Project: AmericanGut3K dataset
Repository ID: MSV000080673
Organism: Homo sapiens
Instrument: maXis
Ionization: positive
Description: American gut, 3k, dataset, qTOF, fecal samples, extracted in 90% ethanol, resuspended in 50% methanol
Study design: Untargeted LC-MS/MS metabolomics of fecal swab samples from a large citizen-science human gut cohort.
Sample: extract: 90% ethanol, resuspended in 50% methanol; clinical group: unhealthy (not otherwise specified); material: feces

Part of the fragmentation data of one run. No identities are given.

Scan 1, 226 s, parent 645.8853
89.0588[46%]
124.0806[11%]
131.0722[7%]
133.0869[50%]
155.0990[14%]
166.0902[7%]
177.1119[17%]
210.1189[7%]
232.1292[16%]
254.1432[9%]
265.1631[7%]
276.1505[9%]
295.6895[9%]
353.2155[6%]
415.1321[7%]
441.2743[7%]
446.1828[7%]
467.2061[9%]
473.8266[8%]
634.8987[16%]
635.3920[19%]
637.3620[25%]
637.8736[27%]
638.3723[13%]
643.4025[38%]
643.9216[20%]
644.0087[7%]
645.8858[100%]

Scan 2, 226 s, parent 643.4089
89.0584[48%]
117.0875[18%]
133.0865[100%]
133.9680[17%]
134.0879[32%]
146.0932[29%]
152.0569[16%]
177.1115[72%]
204.8235[25%]
243.1580[18%]
279.1514[19%]
313.1518[17%]
320.6790[23%]
322.7715[20%]
386.7208[17%]
405.7574[21%]
467.2119[18%]
582.4014[16%]
626.8814[26%]
634.9038[18%]
635.3862[31%]
635.4369[18%]
637.3651[81%]
637.4242[15%]
637.8726[46%]
641.3329[18%]
641.8312[16%]
643.4123[83%]

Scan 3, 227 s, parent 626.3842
87.0420[4%]
89.0594[9%]
133.0863[11%]
134.0909[3%]
146.0948[4%]
155.0961[5%]
177.1110[15%]
199.1202[3%]
208.1262[3%]
221.1426[5%]
225.9283[5%]
243.9384[5%]
245.9358[4%]
246.9233[3%]
247.9310[5%]
265.1642[3%]
267.9390[4%]
269.9386[4%]
291.9421[3%]
373.9637[3%]
414.9872[4%]
456.9878[5%]
478.9883[4%]
541.0141[3%]
559.0186[4%]
622.0344[11%]
623.0321[100%]
624.0336[20%]

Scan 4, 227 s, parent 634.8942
89.0583[53%]
103.0394[34%]
111.0740[13%]
117.0714[15%]
124.0788[13%]
129.0533[12%]
133.0860[100%]
173.1315[18%]
177.1096[20%]
199.1260[12%]
205.0336[14%]
210.0932[13%]
235.1179[16%]
264.1648[16%]
265.1671[30%]
287.0546[12%]
412.3007[16%]
441.3512[12%]
452.9222[13%]
488.5191[12%]
500.9726[14%]
535.1760[12%]
546.3115[15%]
583.7440[21%]
613.0837[12%]
614.0639[12%]
632.3727[14%]
633.3401[48%]

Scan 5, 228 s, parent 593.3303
164.0713[6%]
210.1159[3%]
211.1227[7%]
212.1246[5%]
225.1357[4%]
283.1444[3%]
285.1615[4%]
286.1674[2%]
299.1788[3%]
343.1662[100%]
344.1724[65%]
345.1753[8%]
466.2357[5%]
467.2363[3%]
468.2535[9%]
469.2511[5%]
591.3162[61%]
593.3333[84%]

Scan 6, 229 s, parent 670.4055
87.0464[14%]
89.0576[76%]
124.0780[23%]
131.0690[11%]
133.0852[100%]
155.0997[31%]
173.0782[9%]
175.0981[17%]
177.1106[30%]
188.1083[23%]
190.1250[9%]
191.0228[9%]
199.1243[19%]
221.1404[37%]
232.1422[13%]
243.1535[15%]
254.1410[12%]
265.1677[14%]
369.1732[10%]
392.2215[10%]
430.1276[12%]
482.8908[9%]
659.3903[17%]
660.3727[13%]
667.3733[11%]
667.8888[57%]
667.9402[18%]
668.4023[33%]

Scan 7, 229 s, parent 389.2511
81.0669[2%]
95.0261[2%]
99.9882[2%]
117.0680[2%]
129.0558[2%]
130.0884[2%]
161.0057[2%]
181.0339[2%]
198.9873[1%]
202.0986[1%]
208.8384[2%]
220.0978[2%]
221.1068[1%]
221.1341[1%]
227.0835[2%]
273.1541[2%]
280.1860[1%]
289.0868[2%]
331.1896[2%]
338.0889[2%]
342.1109[2%]
343.1652[2%]
349.2258[2%]
371.2334[2%]
379.1843[2%]
387.2066[2%]
387.2394[5%]
389.2514[100%]

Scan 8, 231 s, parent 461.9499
86.0936[10%]
89.0046[13%]
89.0588[67%]
99.0807[11%]
102.0622[24%]
103.0364[11%]
111.0686[11%]
124.0821[21%]
125.0849[10%]
133.0867[100%]
142.0921[12%]
155.1002[34%]
161.0774[10%]
166.1014[9%]
173.0776[11%]
178.1133[16%]
199.8623[13%]
205.1164[12%]
221.1418[13%]
223.1346[12%]
243.1509[10%]
251.0350[12%]
314.8253[10%]
353.1956[12%]
380.2283[10%]
447.1887[17%]
459.3062[14%]
460.2870[13%]

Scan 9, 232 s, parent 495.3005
87.0445[11%]
89.0601[68%]
102.0687[35%]
131.0494[15%]
133.0861[82%]
138.0330[15%]
144.0759[20%]
166.0922[20%]
177.1130[100%]
188.1051[42%]
190.1132[13%]
199.1270[71%]
203.1145[16%]
221.1364[44%]
235.7956[21%]
243.1480[11%]
253.0415[12%]
254.1506[13%]
257.8086[20%]
309.1893[23%]
396.3227[29%]
414.3330[33%]
449.2401[12%]
464.7787[13%]
475.2080[12%]
483.9687[13%]
487.9715[12%]

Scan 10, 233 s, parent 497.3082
80.0535[13%]
89.0586[90%]
102.0673[29%]
123.9772[9%]
124.0804[12%]
133.0850[100%]
134.0867[9%]
144.0784[14%]
146.0960[15%]
155.0976[14%]
166.0878[36%]
177.1121[52%]
188.1011[24%]
199.1277[37%]
210.1145[15%]
215.1256[54%]
216.1308[9%]
221.1416[25%]
232.1292[7%]
243.1570[14%]
271.1370[7%]
273.1234[8%]
322.1183[7%]
347.2026[11%]
397.3416[7%]
414.3365[8%]
437.2362[9%]
478.2365[7%]

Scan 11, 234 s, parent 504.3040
80.0537[18%]
87.0455[8%]
89.0600[59%]
90.0675[6%]
102.0678[14%]
103.0431[6%]
124.0811[39%]
126.0904[6%]
131.0686[10%]
133.0862[100%]
140.9916[6%]
144.0783[13%]
146.0932[18%]
151.1031[5%]
155.0991[45%]
164.1030[13%]
166.0892[21%]
168.1049[11%]
175.0963[8%]
177.1123[42%]
178.1149[6%]
188.0996[8%]
190.1181[6%]
199.1255[36%]
221.1350[24%]
254.1456[7%]
287.1813[5%]
502.3194[7%]

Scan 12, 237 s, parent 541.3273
87.0393[12%]
89.0614[52%]
124.0838[11%]
131.0707[11%]
133.0860[100%]
144.0691[15%]
144.0792[17%]
155.0996[12%]
166.0923[13%]
177.1134[40%]
188.1044[18%]
197.1200[12%]
215.1280[69%]
216.1312[12%]
221.1393[35%]
241.1450[13%]
243.1522[23%]
259.1540[12%]
265.1725[15%]
276.1562[17%]
305.1528[13%]
348.2108[11%]
373.1910[10%]
482.7649[11%]
485.3265[10%]
490.7521[12%]
523.3170[24%]
541.3346[12%]

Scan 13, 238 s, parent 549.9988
80.0536[8%]
87.0434[10%]
89.0587[63%]
90.0614[4%]
102.0670[15%]
113.0585[5%]
117.0921[7%]
124.0815[10%]
131.0694[7%]
133.0862[100%]
146.0928[25%]
155.0993[23%]
166.0913[5%]
177.1126[45%]
188.1069[7%]
189.1100[5%]
190.1198[4%]
199.1287[17%]
210.1129[5%]
221.1414[20%]
243.1536[12%]
255.1406[4%]
265.1576[10%]
283.1732[4%]
353.2172[6%]
547.2103[4%]
547.2983[6%]
547.3433[5%]

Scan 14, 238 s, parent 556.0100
89.0594[100%]
91.0813[9%]
102.0679[15%]
109.0150[9%]
124.0804[22%]
131.0673[13%]
133.0867[97%]
144.0777[12%]
173.0845[13%]
177.1138[68%]
181.0630[8%]
197.1196[12%]
199.0948[8%]
210.1200[9%]
215.1299[54%]
221.1393[17%]
243.1512[10%]
254.1315[8%]
256.1632[8%]
265.1702[10%]
274.1711[10%]
287.1540[10%]
303.1927[9%]
391.1902[10%]
402.2050[8%]
431.2582[8%]
441.2703[10%]
541.3416[14%]

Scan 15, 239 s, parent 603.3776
89.0587[5%]
125.0957[4%]
133.0865[13%]
144.0573[3%]
171.1021[3%]
180.1037[10%]
197.1174[9%]
215.1277[100%]
216.1289[9%]
241.1592[6%]
254.1339[3%]
259.1580[10%]
282.9675[3%]
301.1512[4%]
303.1749[12%]
315.1300[4%]
317.1479[7%]
347.2035[4%]
435.2650[3%]
437.1069[3%]
523.3026[3%]
567.3438[21%]
568.3342[6%]
585.3475[21%]
586.3608[11%]
587.3648[5%]
601.3376[3%]
603.3711[19%]

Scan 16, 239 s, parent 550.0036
87.0448[14%]
89.0582[49%]
97.0313[13%]
126.0312[8%]
131.0744[13%]
133.0865[100%]
144.0749[13%]
146.0901[24%]
155.1013[25%]
164.1015[9%]
168.1063[22%]
177.1112[77%]
178.1140[14%]
189.1586[9%]
190.1105[9%]
192.1065[8%]
194.0601[8%]
199.1245[17%]
210.1161[13%]
223.1518[8%]
406.7586[9%]
418.2301[9%]
439.1402[8%]
459.0095[8%]
488.1053[10%]
527.9788[9%]
547.2947[9%]
548.2200[11%]

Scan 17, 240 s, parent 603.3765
121.0920[6%]
125.0970[7%]
133.0849[14%]
172.1007[5%]
175.0948[6%]
177.1131[12%]
180.1039[18%]
215.1270[100%]
216.1347[13%]
241.1470[10%]
259.1532[8%]
276.1594[7%]
295.1722[6%]
301.1631[5%]
303.1711[18%]
317.1492[11%]
347.2159[8%]
556.6458[5%]
567.3450[15%]
568.3489[7%]
585.3477[15%]
594.0139[6%]
597.6844[6%]
600.3439[7%]
601.2760[6%]
601.3381[7%]
601.6732[13%]
603.3757[24%]

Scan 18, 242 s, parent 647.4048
89.0602[7%]
133.0862[8%]
177.1139[3%]
197.1235[5%]
199.1277[4%]
207.1046[3%]
215.1271[100%]
216.1315[11%]
241.1423[4%]
259.1523[21%]
260.1570[4%]
285.1652[3%]
303.1822[4%]
304.1721[4%]
329.1914[5%]
347.2014[5%]
373.2237[4%]
391.2306[5%]
429.1649[3%]
525.2590[3%]
535.2224[4%]
571.1843[3%]
605.8898[3%]
611.3653[6%]
612.3690[3%]
629.3795[11%]
630.3772[3%]
647.4049[28%]

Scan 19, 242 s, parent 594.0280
87.0413[17%]
89.0591[89%]
124.0818[46%]
133.0864[100%]
146.0913[14%]
166.0914[13%]
168.1048[13%]
177.1119[60%]
197.9059[10%]
199.1223[14%]
210.1194[12%]
221.1377[24%]
243.1552[12%]
265.1612[9%]
279.8430[11%]
283.1943[12%]
301.1599[8%]
309.1810[11%]
343.1652[30%]
344.1742[19%]
402.1986[8%]
446.2539[10%]
467.2358[12%]
468.2515[9%]
468.3892[9%]
483.2679[9%]
591.3323[20%]
592.3301[13%]

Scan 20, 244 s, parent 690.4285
89.0563[4%]
102.0646[4%]
132.0694[3%]
133.0888[4%]
177.1130[5%]
197.1173[6%]
199.1290[5%]
215.1285[83%]
216.1325[8%]
221.1417[3%]
241.1431[8%]
259.1534[11%]
301.1722[4%]
303.1751[12%]
303.6759[3%]
348.2083[4%]
361.2195[4%]
464.2020[4%]
524.0988[3%]
582.8388[5%]
588.8491[4%]
655.3913[7%]
673.4021[18%]
674.3990[5%]
675.3995[4%]
687.3199[4%]
688.6855[4%]
690.4262[100%]

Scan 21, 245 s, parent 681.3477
124.0759[21%]
160.0767[15%]
192.0982[41%]
204.1031[28%]
220.1053[17%]
264.0897[27%]
265.0946[19%]
266.1070[43%]
267.1084[24%]
291.1680[36%]
301.1555[61%]
303.1652[23%]
317.1852[48%]
327.1628[25%]
331.1591[52%]
343.1681[81%]
344.1687[28%]
389.1720[71%]
390.1765[17%]
391.1851[56%]
392.2007[17%]
430.1697[20%]
490.2280[16%]
556.2725[28%]
557.2794[24%]
658.0313[15%]
679.3328[19%]
681.3550[100%]

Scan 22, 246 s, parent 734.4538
89.0587[21%]
103.9126[5%]
117.0990[5%]
135.0788[5%]
197.1219[5%]
206.1697[5%]
215.1268[92%]
216.1344[8%]
232.0972[6%]
241.1427[9%]
246.0678[5%]
259.1508[28%]
276.9261[7%]
294.0958[6%]
303.1854[14%]
309.1747[5%]
327.2052[5%]
343.1747[7%]
347.1980[6%]
399.1312[5%]
466.2061[5%]
521.2636[5%]
557.2825[5%]
623.0536[5%]
699.4171[8%]
717.4305[14%]
724.4084[5%]
734.4562[100%]

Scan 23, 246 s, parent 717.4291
89.0585[32%]
133.0856[16%]
142.9366[11%]
147.0607[10%]
160.1038[12%]
177.1081[16%]
212.1029[10%]
215.1290[100%]
216.1283[21%]
219.9952[12%]
221.1546[11%]
241.1458[15%]
242.0226[15%]
259.1263[11%]
259.1557[19%]
291.0853[11%]
291.1279[10%]
303.1797[28%]
311.2092[10%]
329.1222[15%]
347.2162[11%]
412.2124[11%]
495.2936[10%]
563.2689[11%]
699.4230[22%]
700.4192[14%]
714.3492[11%]
715.3441[14%]

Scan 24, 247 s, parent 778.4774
89.0578[16%]
125.0981[13%]
133.0887[56%]
189.1127[15%]
197.1167[12%]
215.1283[77%]
216.1297[14%]
218.0464[13%]
223.1336[14%]
226.1226[12%]
241.1409[24%]
260.1396[12%]
260.9694[12%]
286.1413[22%]
296.1248[25%]
303.1785[25%]
344.2186[14%]
347.2057[26%]
392.1667[14%]
393.2155[17%]
468.7124[12%]
539.6506[13%]
550.8587[13%]
743.4512[14%]
759.3168[15%]
775.2974[12%]
775.4132[17%]
778.4727[100%]

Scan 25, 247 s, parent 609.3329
89.0593[6%]
133.0665[4%]
133.0820[4%]
164.0652[4%]
177.1101[3%]
180.1013[100%]
181.1023[4%]
201.0069[4%]
212.1232[4%]
225.1338[3%]
233.0574[4%]
258.1298[5%]
262.1121[4%]
286.1127[3%]
301.1675[3%]
303.1713[69%]
304.1716[7%]
305.1862[14%]
456.0996[3%]
484.1916[4%]
484.2446[9%]
524.2850[4%]
589.3286[4%]
606.3631[3%]
607.2430[4%]
607.3473[4%]
607.3973[3%]
609.3240[18%]

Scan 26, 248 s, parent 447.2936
95.0839[3%]
135.1158[2%]
151.0751[4%]
151.1106[3%]
157.1057[3%]
158.0331[3%]
170.1066[3%]
188.1517[5%]
203.1394[4%]
207.1334[4%]
221.0297[3%]
241.0735[3%]
284.1177[3%]
294.1875[4%]
313.0941[3%]
361.0714[3%]
374.2374[3%]
380.2204[3%]
421.8812[3%]
428.3221[20%]
429.1765[4%]
429.3292[3%]
430.3320[29%]
431.3379[3%]
432.3413[3%]
445.2397[3%]
445.6879[3%]
447.2929[100%]

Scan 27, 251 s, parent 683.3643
176.0066[12%]
177.1127[21%]
178.0851[19%]
180.1073[16%]
192.1010[50%]
193.1083[26%]
194.1163[37%]
204.0983[19%]
208.0966[19%]
220.0995[31%]
222.1111[14%]
266.1013[100%]
267.0973[16%]
291.1643[19%]
295.1468[13%]
303.1741[29%]
318.1895[14%]
319.2018[24%]
343.1657[25%]
344.1693[36%]
345.1767[31%]
389.1706[66%]
391.1853[41%]
395.1586[15%]
494.2679[39%]
504.2403[19%]
554.2430[21%]
681.3484[21%]

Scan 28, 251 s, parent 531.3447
89.0602[10%]
124.0822[7%]
133.0864[17%]
149.0930[6%]
153.1228[5%]
166.0887[10%]
179.0960[5%]
183.1189[6%]
199.0593[5%]
211.1343[5%]
218.0863[8%]
225.1562[5%]
245.1583[5%]
251.1281[6%]
351.2563[6%]
351.8781[6%]
371.2480[5%]
375.2578[6%]
400.2504[7%]
442.2948[13%]
443.2841[5%]
460.3037[100%]
461.3134[29%]
493.1725[6%]
497.3275[5%]
517.2510[5%]
529.2784[5%]
531.3499[39%]

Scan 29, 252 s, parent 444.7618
89.0592[38%]
121.0730[39%]
140.0985[49%]
143.0866[41%]
151.1109[54%]
171.0991[42%]
175.1327[97%]
193.0534[39%]
199.1144[49%]
250.0920[41%]
273.1499[54%]
374.7234[54%]
386.2249[41%]
391.6829[52%]
397.7423[61%]
416.7579[41%]
425.2862[96%]
425.3162[100%]
427.2471[94%]
428.3182[100%]
428.7332[51%]
429.1167[59%]
430.3328[99%]
442.2935[41%]
442.6919[39%]
442.7451[41%]
443.2278[83%]
443.2571[93%]

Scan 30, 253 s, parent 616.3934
133.0871[95%]
212.9189[38%]
221.1357[28%]
225.9305[53%]
227.9280[38%]
228.9099[33%]
229.1414[42%]
229.9202[37%]
245.1401[32%]
246.9156[43%]
268.9886[28%]
287.9485[47%]
288.9308[44%]
289.9458[29%]
311.9506[27%]
331.9533[92%]
349.9564[25%]
350.9543[28%]
351.9662[64%]
393.9716[76%]
413.9807[28%]
452.2052[29%]
455.9989[33%]
462.2555[28%]
540.0136[88%]
558.0109[28%]
595.3326[28%]
616.3907[100%]

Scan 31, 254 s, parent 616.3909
89.0635[52%]
177.1075[67%]
199.1346[33%]
212.9141[40%]
221.1400[77%]
223.9355[42%]
225.9340[60%]
227.9259[86%]
229.1424[100%]
243.9447[53%]
245.9372[84%]
246.9197[58%]
248.9177[48%]
252.9314[34%]
267.9456[52%]
287.9453[72%]
290.9293[32%]
291.9341[34%]
311.9457[52%]
317.1934[39%]
331.9543[78%]
393.9671[32%]
475.9915[55%]
540.0079[47%]
558.0096[36%]
599.3663[59%]
613.3419[33%]
616.3978[85%]

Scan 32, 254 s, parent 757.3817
210.1156[11%]
267.1456[11%]
268.1309[100%]
270.1409[14%]
280.1337[44%]
301.1545[38%]
303.1727[19%]
319.1816[11%]
333.2782[13%]
343.1660[46%]
344.1740[45%]
403.2021[37%]
445.2204[11%]
446.2393[12%]
447.2329[12%]
467.2985[11%]
468.2509[13%]
469.2477[21%]
509.2463[25%]
568.2867[14%]
569.2626[12%]
570.2933[13%]
593.3240[17%]
626.3369[11%]
632.2918[27%]
661.8049[15%]
716.7139[17%]
757.3870[36%]

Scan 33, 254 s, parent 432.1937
104.0549[7%]
126.0850[6%]
134.0999[6%]
139.0918[10%]
144.0459[100%]
146.0999[8%]
173.0720[6%]
228.0426[6%]
239.1233[8%]
245.0971[8%]
247.0664[6%]
252.1563[6%]
253.1916[8%]
271.1427[8%]
275.1129[6%]
289.1574[17%]
295.2318[7%]
324.6729[8%]
339.1897[6%]
350.1091[8%]
367.1943[7%]
368.1479[8%]
390.7632[6%]
401.1141[6%]
414.3391[11%]
415.1978[9%]
416.3535[7%]
430.2684[9%]

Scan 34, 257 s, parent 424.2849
107.0503[5%]
109.1011[7%]
132.0747[5%]
133.1054[5%]
143.1046[5%]
160.1076[5%]
202.1142[5%]
215.1744[8%]
252.2026[5%]
283.1964[5%]
286.1613[5%]
292.2013[5%]
293.1871[5%]
307.1814[7%]
313.2022[6%]
326.1820[8%]
343.1578[5%]
343.1921[6%]
365.1945[5%]
367.2244[5%]
371.2029[7%]
389.0345[5%]
389.2632[7%]
402.1741[7%]
406.2784[12%]
407.2875[5%]
407.7845[5%]
424.2833[100%]

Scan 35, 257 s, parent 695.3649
210.1153[9%]
220.0977[10%]
252.1201[10%]
256.1150[10%]
262.1030[26%]
280.1187[100%]
281.1211[12%]
301.1565[12%]
301.1768[11%]
305.0051[9%]
333.1559[10%]
343.1671[13%]
377.1734[11%]
387.1796[15%]
388.2272[11%]
405.1922[20%]
407.2191[34%]
425.1730[8%]
427.1923[11%]
508.2471[10%]
552.2787[15%]
553.2739[13%]
567.2902[11%]
591.3177[11%]
693.3565[21%]
693.4460[10%]
693.5250[9%]
695.3666[14%]

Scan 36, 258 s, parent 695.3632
135.1214[9%]
181.0857[8%]
208.0953[10%]
220.0980[10%]
237.1346[10%]
259.1146[8%]
262.1006[11%]
279.0659[8%]
279.1096[7%]
280.1160[100%]
281.1255[22%]
297.1653[8%]
301.1669[13%]
302.1722[11%]
303.1379[8%]
303.1761[12%]
335.1471[8%]
339.8077[9%]
377.2006[11%]
379.2173[9%]
392.8111[8%]
405.2029[17%]
407.2109[11%]
428.1893[9%]
444.4857[9%]
591.3217[8%]
666.2089[12%]
679.3964[8%]

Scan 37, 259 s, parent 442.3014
89.0606[4%]
102.0635[3%]
117.0860[3%]
140.9945[3%]
143.1064[100%]
144.1146[9%]
175.1420[3%]
177.1122[5%]
187.1458[3%]
187.9312[4%]
194.0856[4%]
203.1462[3%]
203.1726[3%]
207.1172[3%]
229.1205[4%]
269.1653[4%]
297.2608[5%]
323.0768[3%]
326.8701[4%]
372.1783[4%]
387.0957[3%]
393.1950[3%]
414.1326[4%]
425.2720[42%]
426.2805[4%]
440.2496[5%]
440.3296[5%]
442.3022[17%]

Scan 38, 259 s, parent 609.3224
89.0607[9%]
130.1386[10%]
134.0891[10%]
148.0788[12%]
150.0922[17%]
166.0850[100%]
168.0983[24%]
180.1001[13%]
181.1117[19%]
199.1280[11%]
210.1167[11%]
231.1486[9%]
245.1276[15%]
265.1477[10%]
291.1700[68%]
292.1705[15%]
293.1870[47%]
305.1621[13%]
325.2958[11%]
326.9663[16%]
432.1851[14%]
465.2279[18%]
484.2569[13%]
538.5854[11%]
590.2907[13%]
606.3583[17%]
607.2656[12%]
607.3121[20%]

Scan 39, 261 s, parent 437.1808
79.0565[14%]
85.0625[12%]
133.1062[17%]
143.1045[12%]
169.0977[20%]
203.1461[13%]
216.0221[12%]
231.1223[12%]
235.1353[26%]
259.1334[11%]
267.2142[10%]
272.2103[13%]
278.2053[10%]
283.2017[11%]
307.1530[11%]
317.1342[14%]
323.1280[13%]
335.1707[11%]
365.2851[22%]
377.1544[22%]
378.1682[15%]
382.3011[15%]
384.1579[12%]
399.2928[14%]
417.2889[10%]
428.2132[11%]
435.2216[11%]
437.1772[100%]

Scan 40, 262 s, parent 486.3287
133.0915[9%]
143.1059[100%]
144.1107[13%]
165.0931[5%]
167.1002[5%]
179.1299[6%]
188.8087[7%]
198.1148[5%]
221.1516[6%]
239.0962[7%]
248.0356[5%]
256.1873[5%]
269.8055[5%]
279.2344[7%]
298.0825[5%]
321.0789[6%]
346.8755[6%]
383.2921[7%]
385.2753[5%]
412.3267[6%]
418.2398[5%]
423.3389[5%]
430.3359[18%]
469.3035[27%]
470.3120[19%]
471.3294[7%]
484.3180[5%]
484.7552[6%]

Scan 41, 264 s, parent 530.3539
82.0733[4%]
91.9165[4%]
133.0872[10%]
143.1069[100%]
144.1100[16%]
166.0862[4%]
168.1105[4%]
177.1117[5%]
179.1520[4%]
204.0806[3%]
240.1660[3%]
257.1118[4%]
267.0681[4%]
293.3597[4%]
325.6757[5%]
336.2433[3%]
341.3360[3%]
403.3812[6%]
421.2228[4%]
465.6983[3%]
513.3288[25%]
514.3259[16%]
515.3224[4%]
527.2731[3%]
528.1594[4%]
528.2984[4%]
528.3307[6%]
530.3558[80%]

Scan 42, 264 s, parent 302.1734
86.0610[10%]
112.0771[18%]
123.0472[29%]
133.0644[9%]
142.0728[11%]
149.0644[20%]
169.0627[9%]
173.0610[9%]
178.9434[9%]
180.0999[7%]
186.1108[8%]
187.0746[16%]
191.0223[10%]
192.0818[14%]
198.0577[9%]
205.0063[8%]
215.0657[13%]
215.1168[10%]
217.0856[8%]
226.1209[7%]
231.1551[7%]
243.1457[18%]
258.9898[9%]
273.1394[7%]
285.1622[11%]
286.0439[8%]
300.1542[23%]
302.1734[100%]

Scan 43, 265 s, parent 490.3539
160.1135[5%]
162.0526[5%]
163.0381[6%]
178.1151[5%]
228.9771[6%]
256.2084[8%]
264.1113[6%]
273.2194[27%]
279.0346[7%]
281.0780[7%]
322.1250[6%]
358.2859[6%]
383.2914[15%]
397.2504[6%]
412.3183[8%]
413.3055[8%]
421.1605[6%]
430.3348[37%]
431.3268[5%]
432.3436[6%]
433.2163[6%]
454.3418[10%]
461.2237[6%]
473.3280[7%]
483.2838[7%]
483.7749[6%]
487.9260[6%]
490.3560[100%]

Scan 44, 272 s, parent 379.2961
97.9903[3%]
109.0968[5%]
123.0754[3%]
135.1188[3%]
140.1443[4%]
147.0786[4%]
163.0756[5%]
171.0795[6%]
185.0945[4%]
189.1237[4%]
200.0908[5%]
203.1401[3%]
204.1353[7%]
225.1217[3%]
245.1938[4%]
255.1723[5%]
272.1899[4%]
273.1856[6%]
319.1542[5%]
326.2372[4%]
344.2501[4%]
344.2744[4%]
361.2069[6%]
361.2821[76%]
362.2899[17%]
377.2271[9%]
377.2726[6%]
379.2979[100%]

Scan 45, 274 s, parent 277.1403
83.0514[6%]
116.9976[7%]
123.0963[7%]
123.1182[10%]
134.0677[7%]
139.1135[9%]
145.1029[7%]
147.1185[10%]
149.0234[8%]
156.0828[6%]
166.0885[8%]
193.1105[9%]
203.0839[12%]
209.9600[8%]
217.1019[5%]
230.1265[6%]
241.1808[10%]
249.1028[7%]
251.0820[6%]
253.9711[9%]
259.2144[8%]
277.1408[100%]

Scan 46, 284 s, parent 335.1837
85.1011[7%]
96.0443[7%]
122.0732[6%]
143.1055[9%]
151.1131[6%]
151.1522[8%]
155.1326[6%]
190.1025[7%]
203.1040[6%]
205.0357[9%]
207.0503[8%]
211.1310[8%]
227.1440[8%]
227.1785[6%]
245.1556[6%]
253.1276[7%]
254.9943[9%]
273.1778[9%]
279.2082[7%]
280.2403[12%]
286.0561[8%]
288.1503[7%]
299.1462[6%]
299.2000[8%]
304.7023[6%]
313.0263[8%]
333.2022[10%]
335.1852[100%]

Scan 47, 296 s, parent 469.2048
91.0539[3%]
105.0713[5%]
117.0684[3%]
119.0844[2%]
122.0284[3%]
133.0974[3%]
145.0771[3%]
147.1171[22%]
148.1188[5%]
161.1293[3%]
210.1165[3%]
225.1299[3%]
289.1454[7%]
301.0035[3%]
309.1614[3%]
322.6749[3%]
349.1676[5%]
350.1605[4%]
407.1959[3%]
408.7065[3%]
409.1881[16%]
410.1843[3%]
432.1672[3%]
436.1822[3%]
437.5007[3%]
467.2085[5%]
467.2722[3%]
469.2063[100%]

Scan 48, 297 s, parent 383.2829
133.0893[3%]
171.1378[100%]
172.1405[15%]
363.3016[2%]
365.2531[11%]
381.3140[3%]

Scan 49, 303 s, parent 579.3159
120.0988[4%]
133.0881[7%]
141.1042[4%]
159.0115[4%]
167.1049[4%]
173.0602[4%]
188.1066[5%]
215.1336[4%]
268.1452[4%]
277.0236[4%]
312.6641[5%]
313.0242[4%]
318.1723[3%]
336.1510[3%]
342.1942[4%]
370.1836[4%]
402.1892[6%]
436.1107[3%]
436.7112[4%]
457.3089[3%]
459.7984[4%]
475.2932[4%]
484.2841[4%]
491.3909[4%]
506.3325[4%]
577.3160[23%]
577.3948[4%]
579.3126[100%]

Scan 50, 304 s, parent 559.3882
89.0603[4%]
133.0865[8%]
171.1377[100%]
172.1407[8%]
177.1108[3%]
541.3610[19%]
542.3589[7%]
559.3895[13%]

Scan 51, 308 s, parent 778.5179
87.0469[3%]
89.0595[5%]
133.0878[10%]
171.1064[3%]
171.1382[86%]
172.1402[7%]
177.1125[8%]
259.1868[2%]
309.2611[2%]
310.2619[2%]
355.2614[2%]
373.2766[4%]
375.2768[2%]
389.2655[4%]
391.2853[12%]
392.2812[2%]
761.3903[2%]
761.4905[7%]
762.4962[5%]
763.4878[3%]
775.1406[2%]
778.5200[100%]
